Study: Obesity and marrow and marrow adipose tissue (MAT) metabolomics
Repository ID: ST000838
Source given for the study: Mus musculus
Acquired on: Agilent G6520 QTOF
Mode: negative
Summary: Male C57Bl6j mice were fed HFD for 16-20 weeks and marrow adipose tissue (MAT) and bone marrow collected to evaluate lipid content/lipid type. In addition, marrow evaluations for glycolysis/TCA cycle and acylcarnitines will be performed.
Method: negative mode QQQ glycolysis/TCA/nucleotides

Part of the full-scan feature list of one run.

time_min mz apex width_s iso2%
12.10 471.261 1.0e3 37 -
12.12 313.909 1.0e3 15 -
12.12 241.219 8.5e2 50 -
12.13 132.870 1.3e3 31 -
12.13 517.281 1.3e3 45 -
12.13 193.056 1.1e3 42 -
12.15 502.256 1.3e3 25 -
12.15 276.934 8.2e2 42 -
12.15 275.107 8.0e2 58 -
12.18 250.985 1.9e3 17 -
12.18 119.020 1.4e3 74 -
12.18 270.901 1.1e3 9 -
12.18 330.086 8.8e2 13 -
12.20 486.255 1.6e3 159 -
12.20 458.226 9.9e2 16 -
12.21 380.908 8.4e2 110 -
12.21 516.274 8.2e2 13 -
12.23 463.270 1.2e3 48 -
12.25 513.301 1.5e3 7 -
12.25 257.929 1.5e3 102 -
12.25 250.041 1.4e3 7 -
12.25 289.095 1.1e3 12 -
12.25 545.292 8.0e2 31 -
12.26 515.285 1.7e3 120 -
12.26 346.096 1.2e3 143 -
12.28 431.180 1.1e3 33 -
12.28 471.263 9.5e2 13 -
12.30 488.276 1.5e3 18 -
12.30 445.228 9.7e2 17 -
12.30 543.293 8.9e2 26 -
12.30 290.072 8.9e2 42 -
12.30 673.360 8.0e2 8 -
12.31 330.978 1.0e3 19 -
12.35 346.878 1.3e3 38 -
12.35 458.217 9.7e2 13 -
12.35 338.899 9.5e2 59 -
12.35 471.257 9.3e2 9 -
12.35 697.352 8.5e2 45 -
12.36 329.094 1.7e3 8 -
12.36 396.868 1.3e3 61 -
12.38 462.266 9.1e2 29 -
12.38 128.035 8.7e2 31 -
12.40 445.237 1.0e3 9 -
12.40 511.277 8.6e2 11 -
12.41 332.918 8.9e2 10 -
12.43 403.186 7.9e2 19 -
12.45 623.327 1.1e3 7 -
12.45 263.060 9.7e2 8 -
12.45 490.281 8.8e2 20 -
12.46 513.296 1.5e3 137 -
12.46 211.934 1.5e3 86 -
12.46 505.278 9.0e2 15 -
12.46 260.923 8.4e2 22 -
12.46 275.057 8.2e2 28 -
12.48 311.910 1.5e3 99 -
12.48 153.870 8.3e2 136 -
12.51 473.265 1.0e3 5 -
12.51 177.039 9.2e2 36 -
12.53 253.021 1.4e3 11 -
12.53 132.872 1.3e3 14 -
12.53 446.234 9.8e2 4 -
12.55 516.284 1.0e3 23 -
12.58 671.339 1.1e3 60 -
12.58 360.148 9.8e2 50 -
12.58 136.936 9.0e2 87 -
12.60 460.236 8.5e2 36 -
12.60 169.836 8.4e2 41 -
12.61 208.073 1.3e3 128 -
12.63 346.879 1.2e3 22 -
12.63 281.251 8.5e2 29 -
12.65 348.875 8.2e2 6 -
12.66 331.106 1.7e3 41 -
12.66 250.043 1.2e3 11 -
12.68 248.046 2.1e3 56 -
12.68 290.909 1.7e3 63 -
12.68 402.999 1.3e3 144 -
12.68 297.033 1.2e3 96 -
12.68 291.102 9.1e2 20 -
12.70 531.293 1.2e3 104 -
12.70 527.282 1.1e3 41 -
12.70 193.058 8.9e2 23 -
12.70 372.138 8.3e2 49 -
12.71 259.923 1.1e3 95 -
12.71 474.243 9.5e2 12 -
12.71 473.264 9.3e2 12 -
12.73 504.276 9.8e2 8 -
12.75 250.983 2.1e3 51 -
12.75 502.263 1.2e3 58 -
12.75 193.056 8.8e2 39 -
12.75 431.192 8.4e2 9 -
12.76 136.892 1.3e3 113 -
12.76 209.065 1.1e3 30 -
12.76 727.365 9.3e2 56 -
12.78 318.074 8.6e2 9 -
12.79 330.924 2.0e3 119 -
12.79 235.925 8.4e2 52 -
12.79 230.987 8.1e2 15 -
12.79 293.892 8.1e2 48 -
12.81 329.096 1.6e3 47 -
12.83 530.304 1.1e3 95 -
